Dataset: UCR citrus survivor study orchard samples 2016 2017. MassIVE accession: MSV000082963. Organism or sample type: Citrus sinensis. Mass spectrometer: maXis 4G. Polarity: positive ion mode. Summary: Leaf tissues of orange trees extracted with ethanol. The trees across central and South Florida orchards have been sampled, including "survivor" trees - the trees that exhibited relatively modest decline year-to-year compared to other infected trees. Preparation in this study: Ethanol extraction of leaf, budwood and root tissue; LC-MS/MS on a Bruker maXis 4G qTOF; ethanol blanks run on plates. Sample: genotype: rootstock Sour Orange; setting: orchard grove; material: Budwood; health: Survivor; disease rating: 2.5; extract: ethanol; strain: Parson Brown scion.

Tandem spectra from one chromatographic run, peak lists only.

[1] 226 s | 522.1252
177.053 54
257.065 45
259.045 61
274.070 999
274.130 48
275.069 118
305.247 68
519.196 52
520.145 45
522.123 649

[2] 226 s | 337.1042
149.093 99
189.162 89
255.095 84
276.910 89
277.093 86
317.936 120
325.117 115
327.137 86
328.106 110
337.105 999

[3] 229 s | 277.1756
105.031 142
111.011 133
146.979 145
213.059 127
229.995 130
234.951 155
252.957 182
257.967 105
258.962 111
277.177 999

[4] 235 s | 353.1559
151.101 103
177.087 103
185.037 188
192.143 156
217.078 103
266.959 142
309.098 124
335.130 124
348.082 121
353.159 999

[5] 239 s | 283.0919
109.100 91
113.089 103
197.012 91
202.982 99
211.130 106
213.141 99
256.015 110
262.116 110
272.742 171
283.095 999

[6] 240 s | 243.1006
129.067 95
131.047 147
159.043 109
175.038 99
184.951 95
187.036 109
190.097 102
219.077 136
230.083 123
243.104 999

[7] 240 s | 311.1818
137.131 73
232.938 71
252.097 66
273.110 66
278.099 64
290.109 128
294.914 93
303.077 64
309.132 183
311.180 999

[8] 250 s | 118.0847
118.085 999
118.121 155

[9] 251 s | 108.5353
87.005 102
97.514 123
98.510 999
106.536 127

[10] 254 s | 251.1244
111.040 107
163.153 129
167.919 124
187.096 94
194.038 124
214.938 111
226.949 107
236.058 116
236.082 103
251.126 999

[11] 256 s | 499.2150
181.027 51
219.173 54
334.087 47
335.107 44
397.133 45
397.835 41
413.175 553
414.185 98
496.313 52
499.210 999

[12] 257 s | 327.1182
154.064 114
186.067 124
239.071 154
245.077 127
259.087 127
282.790 147
283.091 114
297.114 210
305.925 117
327.119 999

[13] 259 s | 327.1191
109.098 176
140.075 214
178.008 147
193.044 147
248.949 171
255.070 233
269.102 171
269.309 152
297.106 205
327.120 999

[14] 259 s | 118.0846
116.926 65
118.008 148
118.085 999
118.118 137

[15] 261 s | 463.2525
127.037 136
151.075 84
161.131 193
179.142 131
197.151 81
305.170 195
323.183 456
341.194 999
342.199 210
359.203 196

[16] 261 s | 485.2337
127.037 25
313.132 58
323.184 23
339.182 33
381.184 28
399.139 31
399.197 651
400.201 136
401.206 30
485.235 999

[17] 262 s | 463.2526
151.075 67
161.130 78
179.142 106
237.146 66
305.175 184
323.184 469
324.185 102
341.194 999
342.198 206
359.204 179

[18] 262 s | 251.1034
95.083 165
98.972 178
161.011 172
161.128 320
182.994 195
199.081 461
202.086 195
208.085 999
217.094 198
251.104 501

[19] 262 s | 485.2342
235.179 22
269.155 27
310.010 23
339.178 43
381.188 44
399.199 713
400.203 107
401.198 34
470.198 23
485.234 999

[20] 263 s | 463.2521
97.062 151
127.037 271
161.131 327
179.142 342
237.145 164
305.170 130
323.182 396
341.194 999
342.197 279
359.206 243

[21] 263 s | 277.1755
99.987 42
226.028 56
229.053 36
230.933 27
234.950 105
235.944 30
245.047 24
252.957 25
257.964 33
277.176 999

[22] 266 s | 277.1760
117.996 35
163.149 47
216.964 40
229.991 51
234.950 162
235.956 54
252.959 126
257.966 80
275.158 56
277.175 999

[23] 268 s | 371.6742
205.109 31
285.141 30
327.144 25
329.665 38
343.084 28
349.661 108
350.164 33
357.677 26
363.163 48
371.676 999

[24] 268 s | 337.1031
95.082 405
158.975 347
163.040 362
165.090 463
185.133 434
284.824 434
294.918 941
298.938 362
312.922 999
314.936 377

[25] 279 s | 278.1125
97.099 82
192.037 123
218.064 79
218.942 106
234.949 236
235.946 96
253.950 86
266.065 82
276.166 236
278.116 999

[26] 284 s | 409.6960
130.060 203
229.086 117
237.068 49
316.847 52
332.160 55
353.043 51
368.899 57
388.894 74
395.705 94
409.695 999

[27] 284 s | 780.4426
200.105 74
243.146 72
256.139 123
257.150 128
284.135 391
301.165 144
397.219 252
510.305 79
709.403 87
780.443 999

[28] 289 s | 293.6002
120.079 187
155.080 178
177.063 169
202.955 169
251.065 255
252.149 999
273.091 329
282.091 743
291.097 410
292.051 182

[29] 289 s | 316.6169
149.058 113
201.058 46
219.173 44
251.091 72
273.088 95
282.094 999
291.096 161
294.105 171
305.109 53
315.080 85

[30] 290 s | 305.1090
173.097 156
191.069 202
198.081 151
207.086 165
208.070 220
238.080 151
282.095 999
294.107 316
302.081 220
303.157 160

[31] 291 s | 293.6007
95.009 158
150.127 179
213.083 150
220.088 199
247.109 146
252.153 309
253.156 146
262.039 166
273.092 211
282.094 999

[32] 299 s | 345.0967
257.073 93
269.042 127
284.064 226
285.068 96
300.057 141
312.062 325
313.071 181
330.068 156
343.103 133
345.099 999

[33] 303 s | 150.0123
107.080 85
121.084 103
122.018 72
132.002 211
132.089 72
132.921 63
135.062 107
141.966 121
146.028 81
150.012 999

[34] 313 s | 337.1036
173.035 999
173.133 817
185.094 697
210.944 848
217.880 697
260.099 848
261.202 817
274.113 939
276.986 848
332.100 909

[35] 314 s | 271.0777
176.019 247
203.027 283
215.029 247
233.038 679
234.039 202
241.053 202
242.047 380
251.039 999
252.055 400
260.074 218

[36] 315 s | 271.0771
190.025 418
233.038 999
241.051 738
242.046 470
251.038 777
252.055 901
257.068 411
258.923 313
259.769 274
260.068 679

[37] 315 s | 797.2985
395.073 70
395.166 999
396.073 13
396.170 201
397.168 33
410.099 11
425.119 330
426.123 50
466.138 18
593.172 19

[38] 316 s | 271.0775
97.112 489
153.004 385
175.067 427
203.000 395
217.130 385
233.033 479
243.089 593
251.035 999
252.057 905
256.259 448

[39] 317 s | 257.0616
117.114 744
159.055 588
201.067 548
205.045 588
215.059 705
217.053 646
234.049 764
234.952 999
236.036 646
252.952 784

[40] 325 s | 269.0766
158.069 716
185.065 833
211.077 799
229.083 816
249.046 616
251.066 833
252.065 616
257.072 649
258.084 716
266.067 999

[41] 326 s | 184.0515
121.029 64
128.063 95
152.031 89
159.969 103
161.034 186
170.040 999
170.165 68
179.045 256
182.051 224
184.052 103

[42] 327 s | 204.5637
146.004 327
146.058 344
155.086 285
161.038 613
169.000 327
170.040 940
172.024 395
192.041 999
193.051 764
202.061 311

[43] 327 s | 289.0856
161.037 41
175.037 57
211.073 56
229.085 162
251.066 117
257.065 244
266.070 816
267.071 42
275.074 999
287.082 53

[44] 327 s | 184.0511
152.031 326
159.966 133
160.012 90
161.035 459
165.067 96
170.041 999
173.045 136
179.046 329
182.045 176
184.054 118

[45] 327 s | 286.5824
175.039 79
211.073 86
213.053 66
229.083 192
248.065 67
257.064 212
266.070 819
273.075 58
275.074 999
285.044 58

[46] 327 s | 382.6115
229.085 109
248.057 70
257.063 201
266.069 599
275.074 256
303.054 182
362.098 203
371.104 999
372.107 109
380.107 329

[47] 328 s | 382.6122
229.084 172
257.065 217
266.069 492
275.073 218
285.043 87
303.053 176
362.100 142
371.103 999
372.107 100
380.107 473

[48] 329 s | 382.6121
175.037 128
229.084 176
257.064 274
266.069 664
275.074 272
303.052 234
362.100 153
371.103 999
372.107 117
380.108 354

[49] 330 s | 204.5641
109.100 155
157.034 201
161.996 167
170.038 238
172.027 485
187.064 176
191.052 176
192.036 999
193.053 928
194.046 150

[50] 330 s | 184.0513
113.964 71
152.029 145
155.084 114
159.970 137
161.036 585
170.041 999
171.052 84
179.042 301
182.050 259
184.051 123

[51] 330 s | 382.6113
229.085 179
239.032 75
257.060 102
266.069 583
275.072 166
303.051 246
321.065 99
362.096 107
371.106 999
380.106 257

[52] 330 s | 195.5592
142.048 52
152.030 116
161.035 781
164.036 56
170.040 999
173.041 100
179.046 369
182.053 149
184.052 239
193.055 671

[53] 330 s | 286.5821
155.077 102
211.075 120
229.079 209
237.041 78
248.048 85
257.061 107
258.071 155
266.069 607
269.080 83
275.074 999

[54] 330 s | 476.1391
202.093 24
229.084 197
251.066 999
252.068 65
257.060 27
269.077 342
275.063 25
371.102 102
380.111 31
476.142 34

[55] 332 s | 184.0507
113.965 521
133.983 264
142.987 323
147.031 309
152.026 507
159.967 316
170.039 999
172.969 242
179.041 419
182.047 595

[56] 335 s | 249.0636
150.985 319
162.027 465
188.027 422
197.025 577
226.049 999
229.027 396
230.049 370
238.029 396
238.060 388
241.051 336

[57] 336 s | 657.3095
169.085 32
187.093 36
227.090 50
245.135 43
267.119 38
359.118 18
413.174 116
414.182 22
453.208 74
657.311 999

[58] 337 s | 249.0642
98.975 354
188.019 510
197.030 635
206.030 354
217.121 395
218.048 406
229.026 999
232.042 354
235.056 479
238.040 437

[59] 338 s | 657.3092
227.088 71
245.137 53
413.179 157
422.431 50
453.206 59
454.213 53
491.233 55
595.775 66
613.465 54
657.310 999

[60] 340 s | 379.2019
177.050 49
203.066 28
225.101 76
230.080 62
239.116 34
240.125 148
347.090 26
350.164 86
351.160 39
379.202 999

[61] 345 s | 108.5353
87.002 418
96.008 150
98.510 999
100.408 53
105.032 136
105.526 123

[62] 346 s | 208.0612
125.983 373
164.057 135
166.995 162
171.082 144
176.037 356
185.046 999
191.088 135
194.050 823
200.046 270
208.062 932

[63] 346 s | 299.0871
217.162 486
228.984 541
230.936 486
243.065 500
243.091 486
248.947 541
281.090 805
289.092 569
296.085 777
299.090 999

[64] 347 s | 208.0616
125.984 163
143.082 177
143.994 171
176.042 264
181.060 123
185.047 999
194.052 808
199.053 135
199.078 196
208.062 769

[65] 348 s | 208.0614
75.952 122
143.994 133
156.960 122
176.043 201
185.045 902
194.049 999
199.044 122
199.257 137
200.041 137
208.061 690

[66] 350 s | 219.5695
117.068 326
145.097 725
159.111 778
160.116 305
163.123 358
188.043 473
191.048 336
195.076 315
207.040 999
217.042 336

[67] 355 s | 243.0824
128.058 207
157.067 282
163.041 298
175.038 999
187.037 330
189.056 388
217.084 260
219.045 207
227.068 388
239.934 202

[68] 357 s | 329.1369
85.064 160
128.060 118
175.038 224
213.057 111
227.069 786
239.060 124
245.079 999
246.081 131
327.158 384
329.140 667

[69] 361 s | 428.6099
189.058 87
306.026 111
315.022 107
359.073 248
373.089 141
387.033 113
389.121 258
402.077 155
417.098 999
426.104 125

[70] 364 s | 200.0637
150.034 139
158.970 107
167.035 89
168.042 289
176.223 123
176.978 134
177.048 999
186.053 422
195.054 113
200.068 115

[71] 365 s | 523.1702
265.082 999
266.085 139
281.076 186
282.080 36
283.094 20
288.079 19
299.086 56
391.117 13
399.117 19
400.125 16

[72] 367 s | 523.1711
259.096 25
260.102 35
262.102 21
265.082 999
266.087 105
281.076 198
282.071 22
296.081 29
299.087 69
401.113 27

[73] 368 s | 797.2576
281.077 999
282.079 166
283.081 15
299.087 274
300.093 31
416.117 25
536.154 19
536.664 20
539.167 316
540.169 92

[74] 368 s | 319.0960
189.053 99
259.093 442
278.070 152
281.076 554
287.073 422
296.080 999
299.088 150
305.084 643
315.048 113
317.089 106

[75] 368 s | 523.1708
259.094 144
260.100 100
265.048 78
265.082 999
266.086 197
281.079 236
282.090 132
286.176 67
400.126 73
498.500 58

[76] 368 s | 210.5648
155.079 55
167.035 125
176.040 999
183.082 52
185.045 872
185.129 65
186.047 67
194.044 56
199.061 119
208.060 407

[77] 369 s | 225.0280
126.012 137
141.014 999
202.013 122
202.178 96
203.012 129
210.996 96
211.018 489
212.008 120
214.017 135
223.027 150

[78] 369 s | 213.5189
122.016 121
125.987 159
141.013 999
141.036 121
162.006 344
167.014 121
177.041 254
202.006 680
210.004 129
211.018 461

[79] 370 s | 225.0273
141.013 999
154.003 138
184.963 99
192.049 99
202.010 439
202.078 109
211.015 829
212.004 138
223.028 99
225.027 93

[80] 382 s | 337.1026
85.107 112
150.098 86
229.081 93
229.161 93
276.917 125
294.912 269
306.664 90
317.949 106
325.120 122
337.101 999

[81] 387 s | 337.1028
169.123 62
175.021 60
240.898 73
262.113 67
306.007 91
312.901 73
312.921 78
316.891 75
330.922 122
337.104 999

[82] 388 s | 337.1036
169.122 87
202.994 99
290.890 124
294.908 99
297.898 127
298.976 99
299.899 118
320.043 93
333.006 108
337.102 999

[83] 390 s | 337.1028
226.045 75
249.129 85
277.183 88
278.925 105
289.905 83
303.040 125
309.918 83
310.913 75
314.962 93
337.105 999

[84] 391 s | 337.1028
150.923 111
191.030 85
234.039 77
251.038 79
283.939 111
285.174 88
287.914 79
306.898 79
307.008 82
337.105 999

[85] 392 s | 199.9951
129.063 196
129.090 140
140.958 135
153.974 121
174.967 131
175.968 215
176.978 355
193.978 196
195.991 117
199.998 999

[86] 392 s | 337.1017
221.087 99
226.947 151
250.878 83
258.088 91
298.883 91
303.883 87
317.926 119
322.070 91
335.225 178
337.103 999

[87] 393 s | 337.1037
121.058 130
133.100 155
193.100 139
260.917 134
290.122 118
294.127 143
297.088 155
312.898 214
324.924 126
337.102 999

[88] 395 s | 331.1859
149.063 117
227.071 999
228.074 97
229.082 112
245.081 327
246.084 195
299.909 85
309.912 90
310.012 93
331.184 943

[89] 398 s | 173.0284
150.013 999
162.486 53
170.960 119

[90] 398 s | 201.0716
153.975 69
169.057 238
176.967 84
177.959 87
178.023 95
178.056 999
187.062 331
191.970 71
192.070 107
201.069 175

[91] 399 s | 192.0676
131.052 176
139.025 117
140.034 102
151.040 113
153.036 121
169.053 274
177.051 121
178.055 999
187.061 717
190.064 549

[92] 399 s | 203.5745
169.054 184
171.045 54
172.043 49
178.056 999
178.196 49
179.059 47
187.061 620
190.065 418
192.068 174
201.071 495

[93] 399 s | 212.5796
103.066 98
125.984 286
143.994 153
162.007 278
178.058 131
190.067 118
199.070 294
200.053 999
201.071 360
211.069 106

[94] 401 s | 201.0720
158.962 181
169.063 181
176.115 198
176.980 587
178.057 724
180.804 230
187.060 999
192.070 176
194.987 461
199.057 170

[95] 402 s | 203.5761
128.064 130
160.048 246
169.054 454
178.055 999
187.034 160
187.060 501
190.066 407
193.041 151
193.061 143
201.070 497

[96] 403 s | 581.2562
161.130 25
209.078 30
232.939 23
300.120 20
337.112 53
355.136 26
395.168 26
509.045 23
579.261 193
581.257 999

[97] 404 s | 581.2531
329.879 121
337.103 126
339.104 93
344.394 107
391.855 97
423.882 81
438.847 93
537.987 97
579.254 356
581.253 999

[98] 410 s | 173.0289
81.070 124
89.939 94
124.152 163
130.055 114
142.985 143
145.064 114
150.013 999
151.012 114
155.022 143
168.032 158

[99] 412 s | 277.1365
99.983 180
147.007 153
156.037 200
191.014 206
218.939 130
229.994 276
234.952 366
256.111 137
264.044 123
277.138 999

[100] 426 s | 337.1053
164.121 85
212.921 107
230.162 82
255.217 116
270.295 101
288.890 101
291.861 113
298.057 97
317.211 104
337.103 999

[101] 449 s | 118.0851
97.007 47
118.084 999

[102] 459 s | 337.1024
159.035 128
219.919 107
243.103 100
261.908 93
272.162 132
279.924 89
290.896 107
309.925 103
335.133 89
337.102 999

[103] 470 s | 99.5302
96.008 908
97.022 999

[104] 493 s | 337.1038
143.074 113
151.094 98
229.085 91
241.153 120
261.873 95
278.918 113
289.945 117
291.188 95
307.898 168
337.102 999

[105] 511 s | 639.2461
434.211 96
435.209 81
465.184 123
480.218 91
517.220 161
535.235 121
552.234 240
579.231 188
621.240 82
639.248 999

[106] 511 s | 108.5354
77.997 721
87.002 833
95.014 777
96.006 999
99.011 943

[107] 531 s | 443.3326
287.074 70
296.879 65
300.880 65
317.375 76
343.231 65
383.873 65
403.185 209
404.186 82
412.814 74
443.331 999

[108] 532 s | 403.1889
333.280 59
334.855 57
341.864 55
345.230 69
348.023 55
356.869 55
360.956 59
371.915 64
377.874 62
403.187 999

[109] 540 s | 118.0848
76.925 50
118.085 999

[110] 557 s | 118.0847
94.939 43
118.085 999

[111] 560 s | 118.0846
113.961 46
118.084 999

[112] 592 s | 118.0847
94.943 35
118.085 999

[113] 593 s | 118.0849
103.958 91
118.085 999

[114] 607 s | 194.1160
97.100 127
103.008 108
135.040 166
152.945 127
170.039 152
172.979 147
188.967 122
190.996 108
191.053 142
194.114 999

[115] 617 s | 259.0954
136.861 307
161.069 366
175.078 297
217.048 495
219.057 346
226.156 307
229.052 445
234.939 277
244.092 287
252.948 999

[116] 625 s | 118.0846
95.998 112
118.084 999

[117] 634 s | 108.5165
86.503 122
95.499 71
98.012 999
98.510 193
99.510 122
108.519 68

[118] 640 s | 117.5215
76.932 999
115.962 749
